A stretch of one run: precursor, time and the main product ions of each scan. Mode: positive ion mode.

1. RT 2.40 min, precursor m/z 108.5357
m/z;INTENSITY
88.507;29
96.005;25
97.515;20
98.511;100
106.067;17

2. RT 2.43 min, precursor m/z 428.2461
m/z;INTENSITY
125.060;46
131.971;33
133.086;79
155.072;44
169.049;49
173.079;33
175.096;44
198.908;45
239.086;38
241.147;40
245.189;37
306.982;45
327.225;34
332.866;45
388.214;45
400.232;38
411.225;100
412.221;41

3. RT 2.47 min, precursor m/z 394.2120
m/z;INTENSITY
110.070;11
129.109;12
185.088;11
225.066;13
247.924;10
293.167;8
304.726;12
305.118;12
333.221;10
335.157;10
360.940;9
370.195;8
371.209;8
377.092;8
391.015;9
392.144;8
392.676;10
394.213;100

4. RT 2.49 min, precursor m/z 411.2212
m/z;INTENSITY
89.073;72
111.044;69
129.053;68
134.087;85
161.798;100
173.079;68
177.130;71
194.875;96
236.979;76
241.042;74
261.138;78
264.985;74
269.133;91
272.168;96
276.882;78
331.225;74
409.182;97
409.222;88

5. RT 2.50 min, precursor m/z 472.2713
m/z;INTENSITY
87.047;45
115.075;31
130.058;38
131.068;46
133.084;64
155.065;29
175.082;36
199.093;31
204.080;29
224.131;38
244.135;37
254.097;32
288.158;29
399.485;34
414.200;35
414.313;30
455.247;75
472.269;100

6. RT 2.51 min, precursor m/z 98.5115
m/z;INTENSITY
87.006;100
87.915;33

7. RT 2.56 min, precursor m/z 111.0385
m/z;INTENSITY
88.019;57
97.013;90
97.031;100
99.011;85
102.032;80

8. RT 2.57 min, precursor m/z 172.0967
m/z;INTENSITY
131.928;12
132.005;71
136.962;63
149.932;69
153.081;69
154.936;51
155.121;100
172.099;70

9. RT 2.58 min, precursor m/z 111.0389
m/z;INTENSITY
79.017;73
79.063;12
87.010;61
96.009;30
97.007;68
99.013;100
100.080;19
105.013;56

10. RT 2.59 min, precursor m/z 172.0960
m/z;INTENSITY
87.045;100
109.063;66
109.976;63
111.076;67
125.982;41
132.964;51
139.982;56
148.977;47
149.942;47
160.033;88
162.033;63
172.099;50

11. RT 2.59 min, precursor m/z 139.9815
m/z;INTENSITY
82.029;10
98.955;14
116.002;15
116.966;12
121.025;12
121.042;9
121.084;15
121.967;12
123.083;15
139.982;100

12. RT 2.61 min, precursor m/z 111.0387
m/z;INTENSITY
79.021;67
87.004;53
88.019;60
90.928;33
91.029;20
96.007;100
97.027;56
98.020;10
99.014;52
99.064;11
99.096;45
111.038;36

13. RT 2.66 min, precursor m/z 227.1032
m/z;INTENSITY
144.102;14
145.017;16
149.062;11
162.137;2
168.919;6
189.039;6
193.009;13
193.116;11
199.085;18
204.967;18
205.090;32
207.053;16
209.155;15
210.085;9
216.089;18
219.825;10
221.011;10
227.103;100

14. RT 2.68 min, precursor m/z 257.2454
m/z;INTENSITY
103.079;90
112.086;67
123.116;61
125.096;77
151.147;70
161.093;57
161.134;79
167.139;59
193.141;94
195.100;76
200.983;71
201.183;60
214.030;100
218.007;66
221.047;80
221.112;73
223.094;80
252.303;54

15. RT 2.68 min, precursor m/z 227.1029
m/z;INTENSITY
107.048;29
130.085;28
131.974;20
143.994;26
150.005;24
181.967;25
182.120;35
183.073;28
185.993;25
189.917;31
191.771;24
199.017;25
203.978;20
208.076;20
209.040;27
209.069;22
209.155;20
227.104;100

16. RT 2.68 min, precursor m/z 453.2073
m/z;INTENSITY
121.084;45
133.086;72
149.125;57
212.935;42
217.075;38
233.075;41
251.136;46
254.107;37
261.139;45
263.160;37
282.086;54
297.112;41
330.065;50
372.659;59
393.208;41
443.176;50
451.209;100
453.206;95

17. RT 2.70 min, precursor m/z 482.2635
m/z;INTENSITY
130.087;5
139.040;5
150.066;5
242.734;5
252.136;5
254.103;6
268.010;5
272.241;7
303.025;5
310.094;4
321.080;5
342.708;5
352.146;4
406.344;6
414.471;7
422.217;7
424.217;4
482.265;100

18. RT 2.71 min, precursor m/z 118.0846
m/z;INTENSITY
101.021;9
113.967;16
118.086;100

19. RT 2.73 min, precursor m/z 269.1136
m/z;INTENSITY
95.081;19
129.053;16
135.047;32
148.054;27
171.099;16
187.103;28
189.041;16
200.031;23
203.076;29
212.084;25
225.090;26
245.972;18
247.027;16
250.070;18
260.108;31
264.112;16
265.040;20
269.112;100

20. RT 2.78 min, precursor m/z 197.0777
m/z;INTENSITY
107.085;60
124.998;49
152.963;56
170.120;81
174.964;71
181.091;100

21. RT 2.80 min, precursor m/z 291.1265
m/z;INTENSITY
149.127;11
162.127;12
177.072;13
189.047;13
202.106;11
203.061;10
207.048;10
225.144;10
246.980;12
249.077;11
251.121;15
255.147;11
261.280;13
263.192;10
269.119;14
270.123;14
276.270;12
291.125;100

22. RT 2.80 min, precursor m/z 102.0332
m/z;INTENSITY
79.017;72
84.973;63
88.023;89
96.868;5
97.027;100
99.005;17
100.028;48

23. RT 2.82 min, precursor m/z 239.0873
m/z;INTENSITY
81.068;50
85.101;47
115.051;48
121.106;33
131.080;47
137.097;49
140.974;23
141.049;37
152.116;41
169.047;100
169.983;49
182.045;45
203.147;32
207.010;76
216.083;56
217.069;35
223.209;27
239.090;84

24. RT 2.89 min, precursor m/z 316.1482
m/z;INTENSITY
90.062;12
99.044;15
122.062;12
133.094;12
174.132;9
176.107;14
193.070;9
197.054;11
203.031;9
219.118;12
232.087;9
236.132;11
274.094;10
299.237;10
300.149;9
305.059;12
314.150;11
316.147;100

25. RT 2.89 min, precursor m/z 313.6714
m/z;INTENSITY
89.063;28
133.085;53
133.104;33
152.057;29
183.076;29
186.086;33
188.064;47
189.042;52
191.086;30
204.083;41
217.104;28
218.089;33
230.111;50
243.121;28
251.080;55
252.139;28
291.126;46
305.151;100

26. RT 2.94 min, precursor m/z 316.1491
m/z;INTENSITY
89.062;22
95.050;24
142.090;18
144.075;17
145.058;17
165.048;21
166.093;17
182.074;16
193.056;21
195.064;20
197.076;17
197.107;18
213.046;19
241.138;34
253.210;19
261.132;17
305.198;18
316.147;100

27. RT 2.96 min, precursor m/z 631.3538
m/z;INTENSITY
89.059;14
99.045;12
111.044;36
125.065;10
131.068;12
133.085;36
155.068;27
173.080;15
195.125;16
287.154;14
305.171;18
349.177;23
380.738;11
393.205;11
410.116;12
419.232;10
573.043;13
631.352;100

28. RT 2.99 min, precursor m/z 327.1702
m/z;INTENSITY
89.059;85
99.047;56
111.042;50
123.087;52
155.068;88
157.087;50
186.082;100
189.039;55
195.125;55
208.090;55
216.118;56
230.118;95
252.123;53
261.128;62
262.100;68
283.179;54
287.143;57
327.168;93

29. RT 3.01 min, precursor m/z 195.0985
m/z;INTENSITY
109.026;23
137.034;21
140.960;25
155.107;24
165.074;34
166.020;18
170.951;31
172.974;20
176.982;20
177.082;15
177.117;25
179.144;22
195.098;100

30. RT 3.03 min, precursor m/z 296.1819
m/z;INTENSITY
89.059;100
102.066;49
124.084;50
131.073;53
133.085;70
146.095;55
155.097;52
177.113;83
183.122;36
198.816;41
198.987;35
199.121;57
213.156;36
221.138;41
222.142;38
240.154;41
277.171;45
280.216;38

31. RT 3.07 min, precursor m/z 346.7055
m/z;INTENSITY
89.060;88
99.046;30
102.072;22
111.041;29
115.940;22
133.035;22
133.087;100
166.091;21
177.109;41
195.119;28
219.123;40
241.132;40
261.131;37
285.169;21
287.147;25
327.177;23
338.192;43
338.700;29

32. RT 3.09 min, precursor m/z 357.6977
m/z;INTENSITY
89.059;61
111.043;25
133.086;71
143.063;19
144.078;19
177.111;26
197.109;29
199.104;18
208.096;18
230.116;30
241.129;25
247.101;19
252.123;38
305.158;31
338.692;53
339.198;46
349.187;100
349.682;30

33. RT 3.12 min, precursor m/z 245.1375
m/z;INTENSITY
81.068;50
107.087;48
125.095;98
126.098;57
135.072;36
169.988;51
172.092;34
182.998;33
185.042;37
189.113;42
198.187;47
202.938;55
207.139;69
227.127;77
227.168;61
228.137;38
236.059;39
245.141;100

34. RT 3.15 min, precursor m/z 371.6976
m/z;INTENSITY
87.046;46
89.061;100
99.042;46
113.060;26
129.053;54
131.075;31
133.085;52
140.111;24
188.108;26
195.122;24
208.095;46
221.103;27
230.115;47
252.123;69
274.134;49
287.144;24
305.151;33
363.714;25

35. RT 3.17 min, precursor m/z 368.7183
m/z;INTENSITY
89.059;100
93.058;30
133.087;46
134.093;30
145.084;32
151.095;31
153.069;33
154.099;32
206.122;32
218.127;31
239.157;32
241.129;32
286.161;37
305.158;38
347.165;30
360.207;70
360.710;79
367.153;37

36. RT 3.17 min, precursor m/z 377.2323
m/z;INTENSITY
89.059;72
102.067;29
111.041;36
133.086;40
166.087;28
186.087;53
230.108;27
241.137;34
252.124;28
261.122;28
263.146;39
296.142;29
337.006;28
349.181;34
360.213;31
360.712;88
371.195;100
371.697;36

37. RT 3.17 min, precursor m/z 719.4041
m/z;INTENSITY
120.073;33
129.055;37
133.086;36
140.078;34
161.111;34
215.140;33
243.028;33
249.134;35
256.126;41
266.106;34
327.200;39
336.032;32
421.698;37
437.231;39
515.111;30
524.493;36
717.370;100
719.406;90

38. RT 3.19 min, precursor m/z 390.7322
m/z;INTENSITY
89.059;62
99.045;19
111.043;20
133.085;100
155.071;18
175.097;14
177.113;19
186.087;21
197.105;14
219.122;18
239.145;15
241.137;32
263.149;19
285.163;14
307.170;23
371.224;15
382.222;42
382.720;30

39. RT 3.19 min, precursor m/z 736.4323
m/z;INTENSITY
87.042;11
131.071;33
133.040;14
133.085;21
157.109;12
161.124;11
177.111;19
261.132;13
348.915;11
509.173;11
545.195;16
550.130;10
622.262;11
719.400;26
720.400;29
721.401;16
721.719;14
736.432;100

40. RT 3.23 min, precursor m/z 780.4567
m/z;INTENSITY
89.058;19
99.043;15
111.042;16
133.085;27
138.953;9
175.091;9
177.112;19
223.159;9
305.173;10
349.190;8
451.016;9
573.214;12
623.175;9
689.217;9
740.027;11
763.428;17
764.434;9
780.459;100

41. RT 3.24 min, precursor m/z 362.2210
m/z;INTENSITY
89.060;81
102.064;39
124.078;79
133.086;100
155.095;32
156.099;31
167.070;47
177.113;56
195.133;34
197.107;31
218.127;32
235.104;33
263.115;34
283.177;37
303.170;36
340.233;39
360.695;33
362.217;43

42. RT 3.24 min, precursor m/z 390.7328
m/z;INTENSITY
87.041;31
89.059;100
89.073;34
111.044;38
131.065;33
133.086;95
160.053;37
166.095;33
175.096;37
219.126;36
241.142;66
263.150;31
305.155;43
327.198;47
329.189;34
349.190;31
382.225;80
383.715;32

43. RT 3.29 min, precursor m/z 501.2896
m/z;INTENSITY
89.059;100
133.085;94
151.094;59
155.068;89
162.094;44
175.098;42
177.111;83
195.122;59
197.101;41
199.095;57
223.189;41
272.152;75
283.179;42
294.166;66
419.232;55
422.454;45
475.691;47
478.248;45

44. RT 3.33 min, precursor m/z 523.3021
m/z;INTENSITY
89.058;95
111.043;37
121.066;37
131.073;33
133.085;100
138.061;41
151.093;41
175.093;37
177.113;60
195.124;54
239.154;50
283.175;35
287.143;81
316.186;30
331.168;30
371.227;37
404.239;30
512.296;48

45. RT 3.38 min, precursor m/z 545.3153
m/z;INTENSITY
89.060;39
95.050;39
133.086;100
137.061;37
155.067;36
175.097;23
176.968;23
181.050;49
196.126;32
221.132;33
261.132;43
283.197;25
294.681;23
327.201;53
367.195;26
459.273;25
489.235;28
501.665;23

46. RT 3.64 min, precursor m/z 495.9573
m/z;INTENSITY
87.042;11
88.046;10
89.059;83
102.069;12
111.044;15
113.059;10
131.068;12
133.085;100
135.072;16
137.058;16
175.098;9
177.111;48
195.122;18
199.095;14
221.138;31
239.147;18
371.227;15
459.275;9

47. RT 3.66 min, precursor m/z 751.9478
m/z;INTENSITY
89.058;70
133.085;100
177.113;78
189.036;30
243.122;49
288.154;28
437.238;46
459.273;29
481.252;55
481.340;32
525.302;29
610.860;36
613.332;30
721.415;37
743.441;43
743.930;45
744.435;45
751.949;93

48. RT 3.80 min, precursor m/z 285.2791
m/z;INTENSITY
85.099;58
136.051;36
161.093;54
166.980;35
167.069;39
173.029;32
182.029;59
211.178;62
225.129;64
225.177;32
241.107;47
241.147;45
249.162;43
262.065;36
282.925;21
285.278;100

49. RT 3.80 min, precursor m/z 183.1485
m/z;INTENSITY
84.956;44
113.960;22
125.993;44
139.110;43
141.958;32
141.979;38
143.961;38
145.036;14
156.138;75
157.067;25
159.066;53
159.969;37
177.977;38
183.147;100

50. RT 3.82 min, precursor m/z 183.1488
m/z;INTENSITY
97.969;78
99.939;56
112.954;52
113.962;79
123.103;54
132.967;34
141.961;73
153.057;46
156.137;55
157.134;12
159.967;79
160.967;40
161.973;37
165.102;38
183.146;100

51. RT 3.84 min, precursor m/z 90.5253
m/z;INTENSITY
88.021;100
88.044;23

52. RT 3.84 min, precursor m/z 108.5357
m/z;INTENSITY
80.053;75
86.006;100
89.962;62
96.007;72
98.906;35
98.940;75

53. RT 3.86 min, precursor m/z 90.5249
m/z;INTENSITY
79.019;100
80.264;11
88.025;89
88.234;59

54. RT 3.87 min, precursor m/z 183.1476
m/z;INTENSITY
97.969;32
107.947;34
119.945;29
124.035;46
125.060;27
141.955;37
142.987;29
143.904;35
143.997;40
146.022;49
156.142;100
157.097;49
157.144;18
158.966;36
159.969;39
164.138;21
167.069;32
177.980;75

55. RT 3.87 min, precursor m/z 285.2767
m/z;INTENSITY
87.043;42
107.052;52
125.036;45
133.965;44
155.105;32
183.141;37
186.994;37
194.129;35
209.121;43
215.140;31
239.942;25
250.220;27
251.221;48
267.775;38
269.042;30
269.215;33
271.235;30
285.277;100

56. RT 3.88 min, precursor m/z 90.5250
m/z;INTENSITY
78.502;56
79.019;50
88.023;100
88.522;45

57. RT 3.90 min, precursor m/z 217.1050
m/z;INTENSITY
76.961;21
107.046;28
144.099;30
155.072;26
157.022;27
157.932;18
159.044;21
163.144;21
172.094;26
173.032;29
173.079;34
191.108;34
192.132;24
192.931;31
194.966;24
205.098;29
206.096;40
217.103;100

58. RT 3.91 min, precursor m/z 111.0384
m/z;INTENSITY
87.003;67
90.006;54
91.028;46
97.028;100
98.014;38
99.012;80
99.933;15
108.021;49
109.069;16
111.036;33

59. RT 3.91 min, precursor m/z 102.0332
m/z;INTENSITY
79.019;68
84.053;34
88.022;72
88.122;5
90.021;49
97.028;100

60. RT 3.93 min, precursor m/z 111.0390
m/z;INTENSITY
79.019;74
86.015;59
88.021;76
92.075;34
97.027;45
99.009;100
100.949;28
109.019;39

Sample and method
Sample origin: Homo sapiens
Mass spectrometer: maXis
Treatment: personal products before study
Method: C18 positive ESI, maXis Q-TOF
Material: skin swab, Arm
Clinical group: healthy
Time: week 0
Data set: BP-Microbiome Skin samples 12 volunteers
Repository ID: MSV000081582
